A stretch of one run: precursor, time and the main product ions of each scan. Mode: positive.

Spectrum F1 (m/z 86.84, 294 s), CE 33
Peak  Ion m/z  rel. int. [%]
1  68.95  1.2
2  86.86  100.0

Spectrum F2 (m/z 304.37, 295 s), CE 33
Peak  Ion m/z  rel. int. [%]
1  90.89  11.2
2  199.13  2.0
3  212.26  100.0
4  213.32  15.4
5  285.31  1.5
6  286.30  1.7
7  286.99  11.4

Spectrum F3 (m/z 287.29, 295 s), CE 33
Peak  Ion m/z  rel. int. [%]
1  87.91  6.6
2  102.03  5.9
3  105.90  10.9
4  213.25  3.5
5  227.31  2.9
6  229.28  4.5
7  244.36  3.7
8  268.29  3.2
9  269.30  33.5
10  270.39  100.0

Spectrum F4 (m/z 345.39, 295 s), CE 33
Peak  Ion m/z  rel. int. [%]
1  210.45  9.9
2  211.23  24.2
3  291.34  42.5
4  302.28  8.6
5  308.49  13.7
6  309.20  34.1
7  326.54  45.2
8  327.28  100.0
9  328.30  49.3
10  329.70  11.2

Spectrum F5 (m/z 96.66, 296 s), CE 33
Peak  Ion m/z  rel. int. [%]
1  68.92  0.7
2  96.91  100.0

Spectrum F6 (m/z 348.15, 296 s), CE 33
Peak  Ion m/z  rel. int. [%]
1  155.09  23.8
2  172.93  80.2
3  195.15  16.1
4  213.00  100.0
5  277.37  5.6
6  295.16  62.5
7  312.43  10.2
8  313.22  29.6
9  330.26  4.8
10  331.29  2.7

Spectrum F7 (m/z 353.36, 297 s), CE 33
Peak  Ion m/z  rel. int. [%]
1  195.11  14.4
2  235.23  32.6
3  236.36  3.7
4  253.29  12.1
5  317.33  9.6
6  318.23  3.0
7  325.39  2.0
8  334.35  5.3
9  335.33  100.0
10  336.41  24.4

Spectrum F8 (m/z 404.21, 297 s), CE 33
Peak  Ion m/z  rel. int. [%]
1  267.17  1.0
2  281.21  1.6
3  369.29  2.3
4  387.23  100.0

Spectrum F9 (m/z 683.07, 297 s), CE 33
Peak  Ion m/z  rel. int. [%]
1  317.24  20.5
2  335.40  24.2
3  353.21  100.0
4  455.36  30.5
5  521.56  94.4
6  600.90  19.7
7  638.83  19.9
8  663.62  29.1
9  664.49  25.2
10  665.50  48.6

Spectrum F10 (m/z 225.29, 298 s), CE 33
Peak  Ion m/z  rel. int. [%]
1  82.89  2.4
2  99.95  100.0
3  101.03  5.1
4  143.19  5.6
5  144.08  1.1
6  207.04  9.4

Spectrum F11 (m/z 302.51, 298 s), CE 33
Peak  Ion m/z  rel. int. [%]
1  87.85  3.2
2  101.94  5.7
3  105.93  8.5
4  258.30  5.4
5  259.45  1.1
6  284.38  100.0
7  285.44  20.5

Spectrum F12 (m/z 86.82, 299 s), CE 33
Peak  Ion m/z  rel. int. [%]
1  68.95  1.0
2  87.01  100.0

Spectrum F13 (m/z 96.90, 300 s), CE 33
Peak  Ion m/z  rel. int. [%]
1  95.88  100.0
2  96.95  52.1

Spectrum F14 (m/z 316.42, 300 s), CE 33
Peak  Ion m/z  rel. int. [%]
1  106.00  31.6
2  256.36  2.9
3  261.08  2.5
4  262.44  3.9
5  263.33  3.7
6  280.25  50.0
7  281.30  12.0
8  297.37  3.8
9  298.35  100.0
10  299.39  19.1

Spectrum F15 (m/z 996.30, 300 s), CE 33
Peak  Ion m/z  rel. int. [%]
1  588.28  28.8
2  731.57  100.0
3  732.64  24.1
4  884.72  25.3
5  902.96  50.1
6  903.66  30.8
7  917.88  66.7
8  918.73  26.6
9  927.29  25.4
10  955.92  28.7

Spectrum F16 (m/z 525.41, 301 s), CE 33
Peak  Ion m/z  rel. int. [%]
1  259.20  9.3
2  331.19  21.7
3  363.28  29.2
4  364.46  4.9
5  415.37  7.8
6  427.38  18.8
7  455.34  100.0
8  456.38  23.4
9  507.30  16.4
10  508.50  5.3

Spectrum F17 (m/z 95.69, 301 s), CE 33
Peak  Ion m/z  rel. int. [%]
1  94.98  54.4
2  95.95  100.0

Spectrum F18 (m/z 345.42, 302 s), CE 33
Peak  Ion m/z  rel. int. [%]
1  245.11  14.2
2  245.96  2.5
3  289.07  8.6
4  291.26  4.0
5  299.38  2.1
6  309.33  10.8
7  310.31  3.0
8  312.47  4.0
9  327.19  100.0
10  328.34  25.4

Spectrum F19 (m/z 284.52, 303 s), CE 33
Peak  Ion m/z  rel. int. [%]
1  84.97  100.0
2  218.93  14.6
3  222.84  28.6
4  228.25  8.7
5  240.12  12.8
6  252.05  10.2
7  253.19  15.5
8  265.40  30.0
9  266.30  33.0
10  267.22  10.9

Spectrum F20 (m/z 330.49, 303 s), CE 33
Peak  Ion m/z  rel. int. [%]
1  101.89  3.2
2  105.90  5.8
3  276.22  4.7
4  277.22  1.4
5  286.40  5.6
6  287.49  1.6
7  294.24  30.7
8  295.31  4.9
9  312.42  100.0
10  313.41  24.2

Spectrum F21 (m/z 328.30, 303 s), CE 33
Peak  Ion m/z  rel. int. [%]
1  275.38  26.6
2  293.21  100.0
3  309.24  1.4
4  310.26  2.3
5  311.22  1.3

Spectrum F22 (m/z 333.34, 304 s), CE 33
Peak  Ion m/z  rel. int. [%]
1  194.19  2.4
2  195.10  4.4
3  263.07  33.1
4  264.29  7.6
5  277.26  2.2
6  296.49  4.8
7  297.43  4.3
8  314.60  15.3
9  315.26  100.0
10  316.29  17.6

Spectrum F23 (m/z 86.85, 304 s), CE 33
Peak  Ion m/z  rel. int. [%]
1  68.90  1.4
2  86.92  100.0

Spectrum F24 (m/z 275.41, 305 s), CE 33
Peak  Ion m/z  rel. int. [%]
1  118.98  10.5
2  133.04  15.1
3  145.07  21.4
4  147.05  24.0
5  159.00  24.3
6  173.13  20.9
7  183.21  11.8
8  239.17  39.8
9  256.40  12.1
10  257.13  100.0

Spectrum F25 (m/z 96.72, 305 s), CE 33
Peak  Ion m/z  rel. int. [%]
1  95.91  100.0
2  96.98  33.8

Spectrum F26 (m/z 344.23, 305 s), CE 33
Peak  Ion m/z  rel. int. [%]
1  309.24  8.8
2  327.15  100.0

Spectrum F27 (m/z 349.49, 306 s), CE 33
Peak  Ion m/z  rel. int. [%]
1  277.25  4.4
2  289.49  3.7
3  295.18  3.7
4  312.53  6.5
5  313.25  11.7
6  317.12  5.8
7  318.10  4.9
8  330.60  51.8
9  331.22  100.0
10  332.35  49.8

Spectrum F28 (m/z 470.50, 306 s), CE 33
Peak  Ion m/z  rel. int. [%]
1  198.11  19.3
2  216.21  100.0
3  217.30  4.2
4  280.27  4.2
5  298.48  5.6
6  415.43  2.4
7  434.58  2.3
8  451.41  6.7
9  452.48  42.1
10  453.48  5.9

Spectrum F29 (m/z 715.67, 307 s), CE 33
Peak  Ion m/z  rel. int. [%]
1  347.20  2.6
2  365.28  4.8
3  421.34  3.9
4  483.39  2.8
5  549.46  3.0
6  553.51  100.0
7  554.56  25.6
8  645.53  15.9
9  646.61  3.7
10  697.70  2.5

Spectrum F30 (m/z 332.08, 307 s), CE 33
Peak  Ion m/z  rel. int. [%]
1  149.04  14.0
2  313.38  3.7
3  314.96  100.0

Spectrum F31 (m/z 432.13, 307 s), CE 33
Peak  Ion m/z  rel. int. [%]
1  295.18  2.1
2  397.46  2.3
3  415.17  100.0

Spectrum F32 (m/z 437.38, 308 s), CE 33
Peak  Ion m/z  rel. int. [%]
1  209.16  3.5
2  243.13  3.1
3  303.19  100.0
4  304.26  14.2
5  377.26  2.9
6  407.35  11.1
7  408.40  4.2
8  418.64  3.8
9  419.28  19.5
10  420.25  5.2

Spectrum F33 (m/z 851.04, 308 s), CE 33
Peak  Ion m/z  rel. int. [%]
1  437.39  100.0
2  523.54  1.8
3  687.70  1.6
4  688.92  2.6
5  817.72  1.7
6  818.75  1.6
7  819.84  2.4
8  831.61  5.1
9  832.69  4.3
10  833.87  3.9

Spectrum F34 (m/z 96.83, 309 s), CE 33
Peak  Ion m/z  rel. int. [%]
1  95.84  100.0
2  96.95  37.2

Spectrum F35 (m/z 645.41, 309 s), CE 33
Peak  Ion m/z  rel. int. [%]
1  381.33  2.5
2  395.37  2.8
3  483.40  100.0
4  484.49  21.6
5  543.26  1.5

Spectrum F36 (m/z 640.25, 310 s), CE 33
Peak  Ion m/z  rel. int. [%]
1  239.09  3.3
2  253.15  8.4
3  340.91  11.0
4  354.32  1.5
5  355.01  7.6
6  442.28  13.6
7  442.99  100.0
8  478.37  3.5

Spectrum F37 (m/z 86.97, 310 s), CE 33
Peak  Ion m/z  rel. int. [%]
1  85.95  16.1
2  86.87  100.0

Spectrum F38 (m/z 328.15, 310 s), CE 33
Peak  Ion m/z  rel. int. [%]
1  120.90  3.1
2  155.11  15.5
3  171.02  6.7
4  173.06  17.9
5  235.28  9.2
6  239.31  17.1
7  257.26  15.9
8  275.26  100.0
9  293.13  36.8
10  310.25  4.3

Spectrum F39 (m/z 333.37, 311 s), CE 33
Peak  Ion m/z  rel. int. [%]
1  195.11  100.0
2  196.20  8.3
3  209.10  5.4
4  234.92  4.9
5  251.22  4.4
6  297.17  25.6
7  298.11  4.7
8  314.42  13.4
9  315.24  52.5
10  316.29  11.3

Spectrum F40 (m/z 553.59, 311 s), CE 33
Peak  Ion m/z  rel. int. [%]
1  331.25  9.6
2  391.49  39.5
3  392.41  7.4
4  431.49  10.0
5  455.36  14.8
6  483.46  100.0
7  484.42  23.8
8  534.79  7.0
9  535.55  21.8
10  536.53  7.5

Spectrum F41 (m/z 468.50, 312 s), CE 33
Peak  Ion m/z  rel. int. [%]
1  311.35  22.8
2  312.38  5.2
3  328.47  9.0
4  329.56  1.8
5  368.45  100.0
6  369.50  23.2
7  381.26  3.3
8  412.46  3.9
9  413.67  1.1
10  450.44  1.2

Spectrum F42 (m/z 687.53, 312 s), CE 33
Peak  Ion m/z  rel. int. [%]
1  227.08  2.1
2  381.34  5.1
3  382.50  1.1
4  395.33  3.6
5  483.36  100.0
6  484.35  20.4
7  585.41  2.1

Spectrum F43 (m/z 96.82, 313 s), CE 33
Peak  Ion m/z  rel. int. [%]
1  95.88  100.0
2  96.83  31.1

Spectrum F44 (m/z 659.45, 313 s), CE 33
Peak  Ion m/z  rel. int. [%]
1  395.37  6.0
2  396.35  1.4
3  497.35  100.0
4  498.39  23.5
5  557.43  2.4

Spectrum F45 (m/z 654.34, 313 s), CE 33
Peak  Ion m/z  rel. int. [%]
1  253.11  9.6
2  354.96  20.9
3  456.44  14.9
4  457.11  100.0
5  492.18  4.0

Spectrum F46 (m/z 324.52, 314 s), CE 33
Peak  Ion m/z  rel. int. [%]
1  99.88  26.8
2  113.00  8.1
3  221.29  9.3
4  262.38  6.3
5  280.15  10.0
6  287.32  19.7
7  288.37  21.5
8  305.44  34.6
9  306.40  100.0
10  307.46  11.8

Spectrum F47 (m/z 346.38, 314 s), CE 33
Peak  Ion m/z  rel. int. [%]
1  155.16  11.8
2  199.56  10.7
3  284.43  9.9
4  287.37  10.7
5  303.46  7.5
6  309.25  10.2
7  311.14  20.5
8  327.47  41.1
9  328.46  60.1
10  329.25  100.0

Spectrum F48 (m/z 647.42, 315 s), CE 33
Peak  Ion m/z  rel. int. [%]
1  306.47  2.7
2  323.31  12.5
3  324.32  100.0
4  325.36  3.2

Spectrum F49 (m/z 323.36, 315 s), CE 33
Peak  Ion m/z  rel. int. [%]
1  99.94  26.4
2  221.29  8.8
3  244.19  8.3
4  261.37  8.0
5  286.36  9.9
6  287.34  24.4
7  288.35  18.1
8  304.31  8.5
9  305.33  44.0
10  306.33  100.0

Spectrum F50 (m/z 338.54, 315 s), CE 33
Peak  Ion m/z  rel. int. [%]
1  163.14  4.6
2  212.28  4.3
3  226.20  5.8
4  240.23  6.5
5  254.32  7.4
6  268.20  6.2
7  303.38  61.0
8  304.43  14.5
9  321.29  100.0
10  322.36  14.7

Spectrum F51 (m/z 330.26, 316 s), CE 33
Peak  Ion m/z  rel. int. [%]
1  109.04  5.9
2  155.10  61.0
3  172.92  100.0
4  211.14  6.2
5  277.31  53.5
6  294.76  18.8
7  295.37  45.4
8  311.35  9.8
9  312.52  22.1
10  313.34  13.3

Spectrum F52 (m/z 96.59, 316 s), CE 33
Peak  Ion m/z  rel. int. [%]
1  95.87  100.0
2  96.88  27.5

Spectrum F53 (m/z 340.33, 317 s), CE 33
Peak  Ion m/z  rel. int. [%]
1  241.33  5.0
2  243.23  5.2
3  261.10  10.7
4  269.51  6.0
5  287.35  20.0
6  304.39  63.1
7  305.33  7.9
8  321.65  15.7
9  322.32  100.0
10  323.28  10.7

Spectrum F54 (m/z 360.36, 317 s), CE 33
Peak  Ion m/z  rel. int. [%]
1  163.01  12.4
2  215.22  2.6
3  297.22  10.9
4  301.28  2.6
5  317.47  3.9
6  325.07  8.3
7  327.30  5.5
8  328.58  2.4
9  341.32  35.3
10  342.81  100.0

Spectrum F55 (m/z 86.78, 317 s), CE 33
Peak  Ion m/z  rel. int. [%]
1  86.00  8.5
2  86.88  100.0

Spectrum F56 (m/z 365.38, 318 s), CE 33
Peak  Ion m/z  rel. int. [%]
1  243.15  100.0
2  244.24  13.0
3  318.61  2.8
4  319.32  19.8
5  320.42  8.0
6  332.19  3.9
7  333.33  12.4
8  334.33  3.4
9  346.60  6.1
10  347.39  12.9

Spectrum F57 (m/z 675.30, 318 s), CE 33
Peak  Ion m/z  rel. int. [%]
1  303.52  4.8
2  321.36  4.9
3  335.30  4.1
4  338.48  100.0
5  391.43  3.4
6  511.55  3.2
7  512.58  5.1
8  655.72  3.7
9  656.64  3.9
10  657.73  5.6

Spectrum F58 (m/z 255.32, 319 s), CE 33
Peak  Ion m/z  rel. int. [%]
1  130.01  100.0
2  131.05  5.7
3  156.08  11.3

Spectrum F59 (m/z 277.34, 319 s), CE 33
Peak  Ion m/z  rel. int. [%]
1  107.06  16.5
2  120.99  33.4
3  135.01  82.7
4  149.06  100.0
5  163.03  45.6
6  195.05  24.5
7  221.15  25.3
8  235.27  23.4
9  241.32  44.8
10  259.19  53.4

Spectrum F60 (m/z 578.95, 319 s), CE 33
Peak  Ion m/z  rel. int. [%]
1  301.22  100.0
2  509.48  3.5
3  510.48  1.4

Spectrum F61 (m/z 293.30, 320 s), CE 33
Peak  Ion m/z  rel. int. [%]
1  122.89  2.1
2  124.98  1.1
3  169.05  4.4
4  171.02  12.6
5  209.17  2.3
6  227.04  1.2
7  239.28  1.1
8  257.18  4.9
9  275.32  100.0

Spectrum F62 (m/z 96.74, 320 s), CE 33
Peak  Ion m/z  rel. int. [%]
1  69.00  1.2
2  96.86  100.0

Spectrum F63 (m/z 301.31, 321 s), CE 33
Peak  Ion m/z  rel. int. [%]
1  170.86  19.1
2  245.09  100.0
3  246.05  17.2
4  250.96  10.9
5  265.51  6.8
6  266.37  7.4
7  269.35  14.6
8  272.32  11.3
9  282.15  28.1
10  283.13  34.1

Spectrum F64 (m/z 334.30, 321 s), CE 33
Peak  Ion m/z  rel. int. [%]
1  273.31  2.8
2  279.31  2.5
3  280.39  7.9
4  296.41  2.5
5  297.35  3.3
6  298.38  18.8
7  299.27  13.7
8  315.53  11.0
9  316.46  37.7
10  317.21  100.0

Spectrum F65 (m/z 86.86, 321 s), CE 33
Peak  Ion m/z  rel. int. [%]
1  86.02  6.4
2  86.88  100.0

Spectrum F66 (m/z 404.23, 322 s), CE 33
Peak  Ion m/z  rel. int. [%]
1  276.35  1.1
2  368.42  1.0
3  369.44  3.3
4  371.39  1.6
5  385.35  2.7
6  386.57  9.0
7  387.19  100.0

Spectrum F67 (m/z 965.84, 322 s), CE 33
Peak  Ion m/z  rel. int. [%]
1  405.23  2.6
2  519.49  7.8
3  525.51  4.0
4  681.59  100.0
5  682.60  28.5
6  686.94  5.4
7  687.66  38.5
8  688.62  10.9
9  803.81  8.5
10  804.85  4.3

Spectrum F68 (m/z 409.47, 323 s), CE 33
Peak  Ion m/z  rel. int. [%]
1  281.39  2.3
2  341.35  100.0
3  342.36  20.9
4  363.34  11.3
5  364.48  2.3
6  366.40  2.1
7  377.31  4.7
8  390.42  5.6
9  391.59  10.2
10  392.52  2.8

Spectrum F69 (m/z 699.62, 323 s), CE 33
Peak  Ion m/z  rel. int. [%]
1  347.33  1.7
2  365.31  5.7
3  421.29  3.1
4  537.60  100.0
5  538.57  25.7

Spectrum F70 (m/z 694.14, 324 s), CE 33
Peak  Ion m/z  rel. int. [%]
1  335.36  89.4
2  353.58  92.5
3  497.54  94.2
4  519.58  100.0
5  520.67  95.3
6  521.53  84.4
7  533.62  68.7
8  555.41  65.6
9  659.11  78.0
10  663.30  98.2

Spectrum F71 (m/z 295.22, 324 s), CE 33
Peak  Ion m/z  rel. int. [%]
1  277.21  100.0

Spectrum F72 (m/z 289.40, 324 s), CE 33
Peak  Ion m/z  rel. int. [%]
1  133.10  4.9
2  134.99  5.8
3  161.18  4.4
4  179.03  3.6
5  201.23  4.3
6  203.16  3.8
7  215.18  7.5
8  231.11  31.8
9  245.38  9.2
10  271.20  100.0

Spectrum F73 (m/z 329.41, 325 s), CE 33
Peak  Ion m/z  rel. int. [%]
1  297.26  1.2
2  311.39  100.0
3  312.45  19.9

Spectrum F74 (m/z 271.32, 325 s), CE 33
Peak  Ion m/z  rel. int. [%]
1  147.00  40.5
2  149.09  26.9
3  159.12  27.6
4  161.20  36.7
5  173.21  34.2
6  187.03  42.6
7  189.11  27.4
8  201.23  51.6
9  215.12  100.0
10  229.23  43.5

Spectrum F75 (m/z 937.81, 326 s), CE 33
Peak  Ion m/z  rel. int. [%]
1  347.30  2.4
2  405.28  2.9
3  497.47  5.8
4  519.51  7.1
5  659.60  82.4
6  660.66  23.1
7  681.65  100.0
8  682.62  31.1
9  775.85  9.5
10  776.77  3.7

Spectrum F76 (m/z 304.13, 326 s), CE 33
Peak  Ion m/z  rel. int. [%]
1  110.98  1.9
2  199.09  19.9
3  271.34  1.6
4  285.32  1.6
5  286.74  100.0

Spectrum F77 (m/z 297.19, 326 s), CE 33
Peak  Ion m/z  rel. int. [%]
1  169.08  3.7
2  261.41  1.1
3  279.14  100.0

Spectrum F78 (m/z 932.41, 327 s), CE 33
Peak  Ion m/z  rel. int. [%]
1  313.39  36.8
2  335.29  30.8
3  573.64  65.4
4  590.93  24.9
5  591.59  100.0
6  653.62  25.7
7  735.31  17.2
8  912.75  22.8
9  913.72  19.9
10  914.84  17.3

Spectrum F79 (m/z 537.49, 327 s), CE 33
Peak  Ion m/z  rel. int. [%]
1  185.12  22.4
2  203.16  95.3
3  259.03  79.4
4  281.23  21.6
5  282.26  20.6
6  375.46  100.0
7  376.46  16.4
8  518.77  34.7
9  519.44  23.1
10  520.22  20.3

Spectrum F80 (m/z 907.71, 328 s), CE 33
Peak  Ion m/z  rel. int. [%]
1  467.40  9.9
2  468.44  3.1
3  519.53  5.1
4  553.47  11.7
5  629.39  100.0
6  630.46  23.0
7  681.61  71.2
8  682.70  18.9
9  745.64  14.7
10  746.61  6.3

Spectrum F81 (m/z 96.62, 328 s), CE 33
Peak  Ion m/z  rel. int. [%]
1  95.89  100.0
2  96.94  18.8

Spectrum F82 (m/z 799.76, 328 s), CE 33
Peak  Ion m/z  rel. int. [%]
1  519.57  100.0
2  520.55  24.5
3  521.58  95.6
4  522.60  22.1

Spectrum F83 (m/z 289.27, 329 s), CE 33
Peak  Ion m/z  rel. int. [%]
1  133.12  4.8
2  135.14  4.7
3  161.08  5.2
4  201.17  5.3
5  203.18  4.6
6  215.25  9.0
7  231.19  22.4
8  233.11  4.5
9  245.28  10.8
10  271.20  100.0

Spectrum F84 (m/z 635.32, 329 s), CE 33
Peak  Ion m/z  rel. int. [%]
1  329.40  100.0

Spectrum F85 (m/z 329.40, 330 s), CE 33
Peak  Ion m/z  rel. int. [%]
1  226.99  5.4
2  237.05  5.3
3  255.19  4.2
4  282.38  19.0
5  283.40  2.9
6  297.29  5.0
7  310.28  28.0
8  311.19  100.0
9  312.08  7.7
10  312.72  3.1

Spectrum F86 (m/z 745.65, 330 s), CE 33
Peak  Ion m/z  rel. int. [%]
1  249.13  5.5
2  467.44  43.1
3  468.57  7.0
4  519.52  100.0
5  520.54  24.8
6  583.56  3.0

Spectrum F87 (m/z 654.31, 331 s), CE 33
Peak  Ion m/z  rel. int. [%]
1  637.50  100.0

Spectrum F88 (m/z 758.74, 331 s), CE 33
Peak  Ion m/z  rel. int. [%]
1  281.17  37.1
2  478.51  56.7
3  496.56  67.3
4  502.85  51.8
5  503.78  36.2
6  708.57  35.9
7  722.84  39.2
8  725.53  46.6
9  739.62  94.7
10  740.44  100.0

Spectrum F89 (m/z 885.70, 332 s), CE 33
Peak  Ion m/z  rel. int. [%]
1  547.40  55.7
2  548.46  14.8
3  575.54  2.5
4  579.46  4.8
5  605.63  1.1
6  607.46  100.0
7  608.51  26.2
8  845.84  1.1
9  857.83  15.3
10  858.85  7.5

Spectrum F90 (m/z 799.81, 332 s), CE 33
Peak  Ion m/z  rel. int. [%]
1  519.53  100.0
2  520.65  27.1
3  521.57  70.7
4  522.51  19.2

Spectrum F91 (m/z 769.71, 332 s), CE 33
Peak  Ion m/z  rel. int. [%]
1  491.52  100.0
2  492.60  20.4
3  519.46  41.2
4  520.46  8.8

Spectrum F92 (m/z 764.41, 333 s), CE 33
Peak  Ion m/z  rel. int. [%]
1  307.41  4.0
2  335.42  5.9
3  485.47  2.6
4  493.54  2.6
5  519.51  2.7
6  521.21  2.6
7  567.78  13.5
8  585.62  100.0
9  729.62  6.5
10  733.71  5.8

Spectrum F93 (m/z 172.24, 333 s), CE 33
Peak  Ion m/z  rel. int. [%]
1  89.01  1.0
2  153.10  1.4
3  154.21  6.5
4  155.06  100.0
5  156.12  1.1

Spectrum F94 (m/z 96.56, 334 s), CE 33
Peak  Ion m/z  rel. int. [%]
1  95.91  100.0
2  96.92  24.6

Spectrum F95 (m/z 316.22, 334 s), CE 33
Peak  Ion m/z  rel. int. [%]
1  105.90  20.6
2  205.31  15.1
3  237.14  16.1
4  241.17  100.0
5  259.21  53.6
6  273.24  16.0
7  283.42  10.9
8  297.37  46.0
9  298.50  47.9
10  299.49  26.9

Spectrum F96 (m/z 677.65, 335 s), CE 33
Peak  Ion m/z  rel. int. [%]
1  347.20  2.0
2  515.50  100.0
3  516.46  24.0

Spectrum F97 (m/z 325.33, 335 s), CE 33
Peak  Ion m/z  rel. int. [%]
1  99.98  11.7
2  251.93  6.1
3  259.56  6.7
4  288.37  12.6
5  292.14  7.9
6  293.02  5.6
7  294.68  5.9
8  305.20  5.7
9  306.52  52.4
10  307.46  100.0

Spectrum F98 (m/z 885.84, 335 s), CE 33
Peak  Ion m/z  rel. int. [%]
1  547.52  56.9
2  548.49  17.3
3  579.38  5.2
4  606.96  11.9
5  607.57  100.0
6  608.50  28.7
7  629.45  11.9
8  659.60  7.5
9  857.82  17.3
10  858.75  8.7

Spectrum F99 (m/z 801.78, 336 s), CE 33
Peak  Ion m/z  rel. int. [%]
1  333.34  6.1
2  491.45  100.0
3  492.52  22.0
4  519.43  5.2
5  520.42  4.8
6  522.44  3.7
7  523.47  4.1
8  551.40  36.0
9  552.52  7.8
10  703.60  10.3

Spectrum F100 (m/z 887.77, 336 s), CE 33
Peak  Ion m/z  rel. int. [%]
1  547.42  42.7
2  548.40  16.6
3  549.49  3.5
4  591.44  6.0
5  607.50  100.0
6  608.51  36.1
7  609.53  20.8
8  610.52  3.9
9  857.80  13.9
10  858.73  7.5

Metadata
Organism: Nicotiana tabacum
Strain: White Burley
Method: LC-MS positive ion mode, Thermo LTQ
Material: leaf
Dataset: M-CMV infected Nicotiana tabacum
